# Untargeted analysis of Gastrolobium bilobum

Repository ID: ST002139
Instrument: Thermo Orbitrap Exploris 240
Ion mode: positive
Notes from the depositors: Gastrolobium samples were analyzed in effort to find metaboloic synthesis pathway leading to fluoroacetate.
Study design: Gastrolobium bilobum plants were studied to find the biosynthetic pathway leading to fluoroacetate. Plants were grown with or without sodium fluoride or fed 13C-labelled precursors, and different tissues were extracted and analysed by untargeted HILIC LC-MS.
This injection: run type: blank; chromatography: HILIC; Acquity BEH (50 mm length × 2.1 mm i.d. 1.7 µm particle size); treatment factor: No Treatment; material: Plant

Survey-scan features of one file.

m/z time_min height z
54.0339 0.01 2.8e7 1
59.0604 0.02 4.0e7 -
54.0338 0.02 3.0e7 1
81.0447 0.02 1.5e7 -
56.0495 0.02 2.6e6 -
54.0338 0.04 3.0e7 -
59.0604 0.04 4.2e7 1
59.0604 0.06 4.2e7 1
54.0338 0.06 3.0e7 1
81.0447 0.06 1.5e7 1
67.0417 0.06 4.1e6 -
56.0495 0.06 2.5e6 -
81.0448 0.07 1.3e7 1
67.0417 0.07 3.7e6 -
59.0603 0.07 4.0e7 -
59.0604 0.08 4.2e7 -
54.0338 0.09 3.0e7 -
54.0339 0.10 2.7e7 -
56.0495 0.10 2.3e6 -
54.0339 0.11 2.5e7 1
54.0338 0.11 3.0e7 1
54.0339 0.12 2.8e7 1
81.0448 0.12 1.3e7 1
54.0338 0.12 3.0e7 1
81.0447 0.13 1.5e7 1
56.0495 0.13 2.5e6 -
59.0603 0.13 4.2e7 -
80.0369 0.13 2.3e6 -
54.0338 0.13 2.7e7 -
54.0339 0.14 3.0e7 -
81.0447 0.14 1.4e7 1
67.0416 0.14 4.1e6 -
59.0604 0.14 4.2e7 1
65.4889 0.15 3.4e6 -
589.3965 0.16 1.5e8 1
65.6004 0.16 2.5e6 -
506.2540 0.16 3.5e6 1
385.2453 0.16 1.5e8 1
605.3917 0.16 1.6e7 1
477.3645 0.16 5.6e6 1
